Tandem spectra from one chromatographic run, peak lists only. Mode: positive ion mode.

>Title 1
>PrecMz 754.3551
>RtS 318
[717.9800, 0.16]
[718.9426, 0.06]
[733.9904, 0.05]
[735.0466, 0.04]
[735.9756, 1.00]
[736.9451, 0.46]
[737.9561, 0.11]

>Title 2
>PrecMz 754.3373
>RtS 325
[336.0908, 0.09]
[360.1634, 0.08]
[475.1477, 0.11]
[514.0184, 0.09]
[514.9585, 0.08]
[717.9443, 0.19]
[719.1378, 0.08]
[734.0135, 0.22]
[734.2968, 0.09]
[735.0796, 0.24]
[735.9531, 1.00]
[736.3630, 0.09]
[737.0010, 0.71]
[737.9544, 0.15]

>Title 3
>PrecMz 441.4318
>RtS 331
[203.0834, 0.07]
[205.0638, 0.07]
[284.2027, 0.07]
[285.1422, 0.31]
[287.0578, 0.15]
[307.0999, 0.07]
[343.1800, 0.08]
[383.2142, 0.08]
[405.2088, 0.24]
[407.2030, 0.09]
[422.2382, 0.24]
[423.1564, 0.51]
[424.2345, 0.25]
[425.2266, 1.00]

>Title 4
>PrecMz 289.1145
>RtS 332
[156.9905, 0.07]
[163.0797, 0.05]
[193.0236, 0.08]
[199.0460, 0.05]
[215.0664, 0.07]
[227.0135, 0.08]
[230.0615, 0.07]
[242.0398, 0.05]
[245.2398, 0.05]
[251.1358, 0.06]
[257.0486, 0.26]
[270.1081, 1.00]
[271.1005, 0.21]
[272.0743, 0.07]

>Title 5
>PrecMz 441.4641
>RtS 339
[157.1305, 0.17]
[205.0565, 0.07]
[283.1140, 0.10]
[287.0397, 0.24]
[301.1963, 0.08]
[353.1866, 0.07]
[396.1090, 0.09]
[404.2928, 0.17]
[405.2113, 0.31]
[411.2078, 0.25]
[422.1895, 0.32]
[423.1992, 1.00]
[424.2031, 0.42]
[425.1520, 0.39]

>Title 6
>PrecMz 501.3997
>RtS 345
[285.0945, 0.11]
[423.3521, 0.03]
[440.2411, 0.05]
[441.2193, 1.00]
[442.1767, 0.20]
[442.2886, 0.03]
[443.1946, 0.06]
[461.0277, 0.04]
[482.0762, 0.09]
[483.0797, 0.05]
[484.0797, 0.04]

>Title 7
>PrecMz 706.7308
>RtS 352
[372.9911, 0.23]
[380.3612, 0.17]
[398.3293, 0.63]
[399.3158, 0.35]
[560.2992, 0.75]
[561.3553, 1.00]
[562.2853, 0.15]
[642.1237, 0.15]
[651.7545, 0.12]
[675.9869, 0.15]
[687.0333, 0.58]
[688.0155, 0.38]
[689.0582, 0.51]
[689.9715, 0.98]

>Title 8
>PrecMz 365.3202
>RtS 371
[305.0702, 0.19]
[306.0768, 0.03]
[333.0282, 1.00]
[334.0118, 0.23]

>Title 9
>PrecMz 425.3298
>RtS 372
[230.0690, 0.10]
[286.1940, 0.04]
[341.1580, 0.36]
[342.1517, 0.04]
[355.1456, 1.00]
[356.1463, 0.16]
[365.2417, 0.05]
[389.2616, 0.06]
[391.2458, 0.04]
[396.2141, 0.05]
[405.2110, 0.07]
[406.1674, 0.20]
[407.1847, 0.39]
[408.2284, 0.15]

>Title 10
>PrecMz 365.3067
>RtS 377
[305.0607, 0.18]
[333.0235, 1.00]
[334.0284, 0.23]
[347.1633, 0.03]

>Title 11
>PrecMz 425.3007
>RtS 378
[230.0833, 0.20]
[283.1908, 0.10]
[325.1637, 0.11]
[337.2063, 0.09]
[339.1387, 0.11]
[355.1505, 0.09]
[363.1916, 0.10]
[389.2344, 0.44]
[390.2614, 0.11]
[405.2232, 0.42]
[406.1610, 0.42]
[407.2357, 1.00]
[408.2497, 0.34]
[423.1751, 0.18]

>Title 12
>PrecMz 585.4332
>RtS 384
[353.1837, 0.15]
[354.1686, 0.04]
[525.2207, 1.00]
[526.2306, 0.34]
[527.2990, 0.06]
[566.0605, 0.05]
[567.0253, 0.05]
[568.1661, 0.05]
[569.2607, 0.05]

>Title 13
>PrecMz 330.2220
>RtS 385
[258.0191, 0.05]
[269.1196, 0.09]
[270.0565, 0.08]
[272.0872, 0.34]
[273.0561, 0.07]
[284.0829, 0.06]
[285.1932, 0.04]
[286.0559, 0.07]
[288.0477, 0.25]
[312.0755, 1.00]
[313.0993, 0.21]

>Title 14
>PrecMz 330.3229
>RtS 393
[161.1278, 0.12]
[188.0319, 0.15]
[228.0859, 0.25]
[258.0439, 0.11]
[270.0591, 0.11]
[272.0677, 0.34]
[285.0919, 0.12]
[288.0817, 0.14]
[293.1891, 0.14]
[298.0181, 0.20]
[303.0629, 0.10]
[311.2373, 0.29]
[312.0802, 1.00]
[313.2706, 0.24]

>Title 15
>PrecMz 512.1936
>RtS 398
[173.0219, 0.06]
[190.1059, 0.09]
[205.0592, 0.08]
[240.1257, 0.14]
[266.0713, 0.10]
[273.1334, 0.06]
[444.1796, 0.06]
[476.2251, 0.08]
[477.2585, 0.05]
[492.1015, 0.08]
[493.1183, 0.15]
[494.1928, 1.00]
[495.2103, 0.33]
[496.1772, 0.06]

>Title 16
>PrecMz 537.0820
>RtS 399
[204.0154, 0.12]
[473.0883, 0.17]
[484.0934, 0.09]
[490.1107, 0.10]
[491.0249, 0.23]
[492.0220, 0.10]
[501.0493, 0.74]
[502.0046, 0.37]
[503.0265, 0.20]
[517.0894, 0.35]
[518.0502, 1.00]
[519.0406, 0.97]
[520.0544, 0.57]
[521.0726, 0.26]

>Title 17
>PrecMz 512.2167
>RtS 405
[273.1030, 0.14]
[452.9355, 0.12]
[463.1002, 0.14]
[467.0670, 0.15]
[475.0895, 0.16]
[476.2436, 0.17]
[477.1376, 0.20]
[480.1328, 0.84]
[481.1058, 0.28]
[492.3199, 0.12]
[493.0888, 0.64]
[494.1968, 1.00]
[495.1530, 0.98]
[496.2492, 0.33]

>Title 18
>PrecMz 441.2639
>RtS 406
[265.1709, 0.09]
[277.2009, 0.11]
[283.1990, 0.13]
[295.1898, 0.11]
[301.1807, 0.12]
[387.2357, 0.11]
[403.2322, 0.13]
[405.2738, 0.45]
[406.2373, 0.12]
[421.2967, 0.39]
[422.2427, 0.29]
[423.2163, 1.00]
[424.2321, 0.29]
[425.2621, 0.14]

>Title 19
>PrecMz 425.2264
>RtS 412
[205.0444, 0.19]
[265.0991, 0.16]
[271.0728, 0.60]
[273.1456, 0.25]
[283.1243, 0.19]
[347.2739, 0.16]
[355.0792, 0.12]
[365.1955, 0.20]
[377.2018, 0.12]
[387.2693, 0.12]
[405.2353, 0.99]
[406.1631, 1.00]
[407.2369, 0.88]
[408.2518, 0.27]

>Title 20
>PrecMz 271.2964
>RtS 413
[164.0838, 0.28]
[183.1412, 0.24]
[187.2408, 0.18]
[198.9906, 0.79]
[210.9601, 0.59]
[213.1517, 0.38]
[225.0244, 0.17]
[227.1156, 0.19]
[238.9318, 0.24]
[240.0216, 0.26]
[251.0965, 1.00]
[252.9209, 0.30]
[254.1234, 0.67]
[254.9906, 0.38]

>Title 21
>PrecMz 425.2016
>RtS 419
[273.0965, 0.09]
[281.1623, 0.09]
[352.0413, 0.27]
[369.0534, 0.23]
[370.0963, 0.22]
[380.1385, 1.00]
[381.1561, 0.21]
[389.2474, 0.32]
[390.2607, 0.12]
[398.0945, 0.10]
[405.2892, 0.44]
[406.2461, 0.15]
[407.2534, 0.85]
[408.2122, 0.54]

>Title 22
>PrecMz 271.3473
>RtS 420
[144.0009, 0.21]
[158.0218, 0.26]
[160.1781, 0.21]
[179.0641, 0.25]
[185.1113, 0.30]
[186.2370, 0.20]
[199.1199, 0.33]
[235.2131, 0.60]
[238.9407, 0.35]
[243.0604, 0.30]
[252.1095, 1.00]
[253.0426, 0.29]
[257.0698, 0.47]
[267.9319, 0.21]

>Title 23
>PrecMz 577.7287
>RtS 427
[238.0532, 0.66]
[239.0897, 0.09]
[285.1016, 0.11]
[350.0410, 0.25]
[441.2119, 1.00]
[442.2014, 0.17]
[524.2789, 0.09]
[541.1914, 0.09]
[542.1589, 0.16]
[558.1495, 0.36]
[559.1738, 0.32]
[560.2352, 0.48]
[561.1439, 0.32]
[576.2236, 0.29]

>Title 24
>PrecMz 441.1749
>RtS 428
[267.1169, 0.10]
[281.1113, 0.20]
[283.1448, 0.12]
[299.0861, 0.11]
[387.2810, 0.12]
[393.2501, 0.10]
[403.2461, 0.30]
[404.2119, 0.17]
[405.2229, 0.55]
[406.2300, 0.15]
[421.2456, 0.75]
[422.2214, 0.68]
[423.2583, 1.00]
[424.2538, 0.28]

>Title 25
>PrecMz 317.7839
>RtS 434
[131.0482, 0.06]
[159.0419, 0.47]
[160.0359, 0.68]
[175.0313, 0.41]
[199.0352, 0.23]
[200.0375, 0.12]
[231.0369, 0.11]
[249.0700, 0.14]
[255.0444, 0.06]
[273.0631, 0.71]
[274.0552, 0.08]
[291.0247, 0.16]
[300.0248, 0.22]
[301.0491, 1.00]

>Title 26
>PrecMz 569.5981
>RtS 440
[353.1981, 0.15]
[354.1888, 0.03]
[509.2693, 1.00]
[510.2378, 0.30]
[511.2565, 0.05]

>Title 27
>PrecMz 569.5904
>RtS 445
[353.1856, 0.12]
[509.2861, 1.00]
[510.2509, 0.29]
[511.3276, 0.04]

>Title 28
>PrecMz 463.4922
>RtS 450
[191.0865, 0.29]
[193.0662, 0.22]
[195.1028, 0.38]
[217.1749, 0.34]
[221.1374, 0.26]
[247.1740, 0.62]
[257.1921, 0.32]
[261.1731, 0.34]
[277.2068, 0.33]
[317.2191, 1.00]
[318.2569, 0.21]
[334.8966, 0.34]
[445.2054, 0.32]
[447.2292, 0.20]

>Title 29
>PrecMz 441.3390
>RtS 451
[377.2225, 0.07]
[387.2212, 0.08]
[395.2961, 0.13]
[403.2794, 0.06]
[404.2109, 0.05]
[405.2568, 0.61]
[406.2374, 0.20]
[407.2728, 0.07]
[410.2472, 0.09]
[421.2690, 0.19]
[422.2382, 0.22]
[423.2593, 1.00]
[424.2446, 0.27]
[425.2250, 0.10]

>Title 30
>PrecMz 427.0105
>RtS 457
[261.1567, 0.10]
[267.1954, 0.05]
[285.1452, 0.07]
[321.1656, 0.04]
[325.2543, 0.04]
[363.3060, 0.05]
[381.2782, 0.08]
[389.2702, 0.05]
[391.2485, 0.52]
[392.2435, 0.17]
[407.2759, 0.25]
[408.1507, 0.16]
[409.2769, 1.00]
[410.2630, 0.24]

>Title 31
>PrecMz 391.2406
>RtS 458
[163.1109, 0.11]
[221.1407, 0.09]
[247.1554, 0.16]
[249.1524, 0.37]
[265.1282, 0.27]
[267.1496, 0.12]
[275.2117, 0.15]
[293.1387, 0.10]
[303.1716, 0.15]
[307.1844, 0.08]
[321.1795, 0.22]
[363.2718, 0.08]
[373.2568, 1.00]
[374.2293, 0.16]

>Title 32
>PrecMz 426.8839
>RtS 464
[249.1350, 0.06]
[261.1507, 0.08]
[279.2127, 0.06]
[285.1237, 0.06]
[339.2696, 0.06]
[379.1921, 0.06]
[389.2241, 0.13]
[391.2651, 0.28]
[397.2776, 0.06]
[407.2582, 1.00]
[408.1878, 0.34]
[409.2445, 0.48]
[410.3426, 0.09]
[414.0153, 0.07]

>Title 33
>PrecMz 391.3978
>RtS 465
[221.1002, 0.09]
[247.1478, 0.14]
[249.1688, 0.23]
[251.1738, 0.09]
[265.1563, 0.32]
[267.1319, 0.11]
[275.1639, 0.14]
[279.1942, 0.12]
[293.2145, 0.15]
[303.1855, 0.22]
[307.1725, 0.10]
[321.1729, 0.30]
[373.2833, 1.00]
[374.2791, 0.15]

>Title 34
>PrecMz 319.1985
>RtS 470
[131.0709, 0.09]
[147.0253, 0.08]
[159.0286, 0.31]
[160.0412, 0.57]
[175.0252, 0.52]
[249.0083, 0.08]
[261.1623, 0.08]
[273.0529, 0.29]
[283.0578, 0.10]
[287.0574, 0.25]
[291.0891, 0.23]
[300.0907, 0.20]
[301.0275, 1.00]
[302.0960, 0.19]

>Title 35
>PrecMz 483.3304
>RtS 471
[277.2637, 0.15]
[319.1587, 0.15]
[389.3134, 0.20]
[405.2624, 0.41]
[407.3151, 0.25]
[423.2457, 0.77]
[424.2372, 0.15]
[435.1582, 0.17]
[452.1388, 0.28]
[463.2343, 0.33]
[464.1785, 0.65]
[465.2157, 1.00]
[466.1533, 0.73]
[467.1411, 0.43]

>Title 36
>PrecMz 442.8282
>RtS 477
[283.1509, 0.36]
[285.1500, 0.12]
[301.1495, 0.16]
[315.0800, 0.23]
[316.0352, 0.12]
[389.2623, 0.15]
[395.2768, 0.13]
[405.2264, 0.35]
[406.2799, 0.12]
[407.2715, 0.74]
[423.2765, 1.00]
[424.2785, 0.35]
[425.2470, 0.70]
[426.2304, 0.17]

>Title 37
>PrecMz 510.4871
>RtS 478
[202.0541, 0.23]
[375.1598, 0.66]
[376.1324, 0.20]
[435.0991, 0.18]
[459.0406, 0.30]
[460.1666, 1.00]
[461.2146, 0.20]
[478.1699, 0.47]
[479.2042, 0.24]
[491.1218, 0.47]
[492.1775, 0.84]
[493.0533, 0.13]
[493.2859, 0.20]
[494.2058, 0.43]

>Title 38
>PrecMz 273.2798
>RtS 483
[131.1449, 0.10]
[159.1466, 0.07]
[162.0215, 0.08]
[188.0542, 0.09]
[191.0470, 0.17]
[192.0219, 0.08]
[198.9983, 1.00]
[204.0222, 0.04]
[231.1097, 0.58]
[232.0704, 0.19]
[238.9590, 0.05]
[240.9712, 0.30]
[254.2898, 0.14]
[255.3027, 0.11]

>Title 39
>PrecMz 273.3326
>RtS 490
[128.0623, 0.08]
[147.0218, 0.10]
[176.9804, 0.12]
[191.0753, 0.20]
[199.0424, 1.00]
[200.0811, 0.06]
[201.1781, 0.08]
[203.0524, 0.17]
[213.0156, 0.22]
[231.0626, 0.58]
[239.7715, 0.07]
[241.1277, 0.27]
[245.0687, 0.10]
[254.3073, 0.23]

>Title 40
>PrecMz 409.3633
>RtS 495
[247.0803, 0.17]
[249.1356, 0.16]
[266.1283, 0.18]
[267.1776, 0.38]
[283.1675, 0.18]
[295.2452, 0.26]
[307.2164, 0.16]
[373.2778, 0.17]
[379.2898, 0.15]
[389.2507, 0.86]
[390.2579, 0.62]
[391.2441, 1.00]
[392.1778, 0.44]
[393.2325, 0.22]

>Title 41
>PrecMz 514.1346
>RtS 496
[236.1365, 0.11]
[494.3475, 1.00]
[495.3144, 0.28]
[496.3405, 0.61]
[497.3253, 0.18]

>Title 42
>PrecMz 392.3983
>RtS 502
[155.1193, 0.03]
[169.1189, 0.03]
[223.1478, 0.03]
[227.1031, 0.05]
[249.1277, 0.03]
[251.1493, 0.06]
[267.1694, 0.04]
[323.1218, 0.08]
[324.0412, 1.00]
[325.0527, 0.16]
[326.0170, 0.04]
[373.2841, 0.10]
[374.2716, 0.03]
[375.2977, 0.23]

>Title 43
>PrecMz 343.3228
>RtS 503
[153.0518, 0.06]
[175.0330, 0.06]
[199.0377, 1.00]
[200.0932, 0.08]
[204.9993, 0.07]
[230.0886, 0.06]
[231.0872, 0.70]
[232.0723, 0.05]
[262.0687, 0.75]
[262.9962, 0.12]
[307.1003, 0.04]
[311.0728, 0.44]
[315.1448, 0.13]
[324.1152, 0.09]

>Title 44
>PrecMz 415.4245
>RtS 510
[119.1385, 1.00]
[120.1288, 0.18]
[127.0236, 0.04]
[133.0550, 0.28]
[151.0523, 0.03]
[247.0373, 0.05]
[251.2404, 0.04]
[277.0292, 0.03]
[278.0533, 0.07]
[294.6765, 0.05]
[294.9592, 0.20]
[295.1228, 0.12]
[296.0339, 0.06]
[397.1004, 0.07]

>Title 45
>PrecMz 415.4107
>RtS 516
[117.1370, 0.05]
[119.1192, 1.00]
[120.1240, 0.07]
[127.0957, 0.07]
[133.0530, 0.17]
[151.0786, 0.03]
[247.0252, 0.06]
[259.0113, 0.07]
[277.1061, 0.16]
[279.0804, 0.10]
[295.0109, 0.34]
[395.2325, 0.04]
[397.1622, 0.18]
[398.1272, 0.06]

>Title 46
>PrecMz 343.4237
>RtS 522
[131.1294, 0.11]
[153.0883, 0.12]
[184.1475, 0.05]
[199.0474, 1.00]
[200.0846, 0.16]
[202.2208, 0.04]
[231.0692, 0.89]
[232.1283, 0.09]
[311.0484, 0.31]
[312.1368, 0.12]
[315.1180, 0.13]
[327.1173, 0.05]
[328.9642, 0.05]
[341.3915, 0.26]

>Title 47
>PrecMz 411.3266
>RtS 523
[251.1694, 0.23]
[267.1628, 0.10]
[269.1381, 0.24]
[285.1356, 0.09]
[311.2085, 0.13]
[323.1971, 0.13]
[373.2497, 0.09]
[375.3026, 0.36]
[381.2980, 0.15]
[391.2685, 0.39]
[392.2506, 0.48]
[393.2664, 1.00]
[394.2759, 0.22]
[395.2389, 0.45]

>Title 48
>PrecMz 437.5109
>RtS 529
[179.1382, 0.07]
[259.0802, 0.05]
[277.1362, 0.05]
[279.0945, 0.05]
[303.0845, 1.00]
[304.0849, 0.24]
[349.1210, 0.05]
[379.1769, 0.06]
[393.2929, 0.08]
[411.2645, 0.09]
[418.0891, 0.05]
[419.2477, 0.06]
[420.2162, 0.09]
[421.1928, 0.18]

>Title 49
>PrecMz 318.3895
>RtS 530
[252.1862, 0.03]
[264.2867, 0.06]
[265.2726, 0.12]
[282.2667, 0.58]
[283.2253, 0.08]
[288.9712, 0.07]
[300.2867, 1.00]
[301.2665, 0.19]

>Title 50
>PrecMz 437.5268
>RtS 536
[231.0810, 0.04]
[251.0689, 0.04]
[295.0988, 0.04]
[302.7651, 0.04]
[303.0911, 1.00]
[304.0889, 0.15]
[307.1500, 0.04]
[393.1991, 0.04]
[403.1936, 0.07]
[409.2214, 0.07]
[418.2355, 0.12]
[419.2348, 0.24]
[420.2469, 0.12]
[421.2493, 0.15]

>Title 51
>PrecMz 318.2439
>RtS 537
[175.0489, 0.15]
[204.9297, 0.26]
[207.1022, 0.12]
[247.0593, 0.20]
[257.1666, 0.07]
[258.9757, 0.07]
[282.2499, 0.49]
[283.1756, 0.09]
[287.0220, 0.37]
[298.1755, 0.09]
[299.0482, 0.13]
[300.2714, 1.00]
[301.1281, 0.28]
[301.3082, 0.10]

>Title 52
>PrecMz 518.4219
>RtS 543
[184.0605, 0.26]
[498.3164, 0.03]
[500.2871, 1.00]
[501.2508, 0.29]
[502.2395, 0.04]

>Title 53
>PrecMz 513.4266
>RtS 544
[229.0462, 0.51]
[238.1028, 0.34]
[239.0546, 0.55]
[240.0470, 0.24]
[255.0240, 0.62]
[255.9954, 0.13]
[256.9975, 1.00]
[258.0272, 0.17]
[259.0048, 0.14]
[283.0031, 0.18]
[453.0458, 0.23]
[467.0737, 0.20]
[477.0491, 0.12]
[495.0338, 0.18]

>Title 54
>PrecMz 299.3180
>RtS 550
[131.0934, 0.20]
[191.0282, 0.09]
[199.0203, 0.71]
[229.0618, 0.11]
[230.0668, 0.42]
[231.0424, 1.00]
[251.9592, 0.09]
[263.1808, 0.09]
[267.0835, 0.26]
[271.1490, 0.11]
[279.1813, 0.27]
[280.1434, 0.38]
[281.1313, 0.20]
[285.0837, 0.28]

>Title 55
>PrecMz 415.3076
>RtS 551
[119.1433, 1.00]
[127.0677, 0.10]
[133.0935, 0.18]
[151.1433, 0.11]
[169.0670, 0.09]
[187.1304, 0.21]
[247.1112, 0.14]
[277.0878, 0.13]
[279.1103, 0.14]
[295.0545, 0.44]
[379.1782, 0.12]
[395.1034, 0.06]
[397.1877, 0.64]
[398.2430, 0.19]

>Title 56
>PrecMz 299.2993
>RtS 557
[176.9595, 0.16]
[180.1985, 0.13]
[191.0721, 0.22]
[199.0672, 0.77]
[207.0530, 0.14]
[230.0784, 0.33]
[231.0574, 1.00]
[258.0528, 0.17]
[267.0809, 0.23]
[268.2338, 0.14]
[270.1170, 0.18]
[280.1335, 0.43]
[281.1075, 0.25]
[289.1312, 0.15]

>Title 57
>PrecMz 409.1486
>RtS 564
[217.1299, 0.09]
[225.0800, 0.11]
[229.0961, 0.08]
[243.0739, 0.23]
[267.1130, 0.14]
[283.1177, 0.13]
[321.2258, 0.08]
[335.2029, 0.09]
[339.1827, 0.07]
[373.2704, 0.07]
[389.2376, 0.15]
[390.2824, 0.08]
[391.2871, 1.00]
[392.2534, 0.39]

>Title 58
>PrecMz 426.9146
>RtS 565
[239.1359, 0.13]
[253.1157, 0.64]
[254.1311, 0.21]
[265.0940, 0.15]
[267.1336, 0.19]
[297.1827, 0.47]
[379.2574, 0.28]
[380.2423, 0.11]
[389.2437, 0.36]
[391.2248, 0.34]
[407.2527, 1.00]
[408.2815, 0.36]
[409.2318, 0.98]
[410.2384, 0.12]

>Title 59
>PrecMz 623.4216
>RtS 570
[369.1682, 0.41]
[423.1859, 1.00]
[424.1842, 0.31]
[477.2251, 0.52]
[495.2170, 0.53]
[496.2407, 0.21]
[551.1391, 0.57]
[552.1525, 0.27]
[569.1714, 0.78]
[570.2058, 0.22]
[596.1676, 0.16]
[604.1886, 0.43]
[605.1846, 0.32]
[606.2119, 0.43]

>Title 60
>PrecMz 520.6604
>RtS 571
[184.0440, 1.00]
[185.0096, 0.06]
[244.0714, 0.04]
[270.1127, 0.06]
[329.2540, 0.03]
[460.2309, 0.03]
[486.2638, 0.03]
[488.2394, 0.03]
[489.1688, 0.04]
[501.0535, 0.05]
[501.2637, 0.03]
[502.2794, 0.98]
[503.2812, 0.32]
[504.1103, 0.10]

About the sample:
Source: Fungi
Mass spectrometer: amaZon X
Preparation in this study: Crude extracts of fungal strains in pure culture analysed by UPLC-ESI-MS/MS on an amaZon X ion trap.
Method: UPLC-ESI-MS/MS, amaZon X
Material: crude extract of pure fungal culture
Setting: root endosphere isolate
Study: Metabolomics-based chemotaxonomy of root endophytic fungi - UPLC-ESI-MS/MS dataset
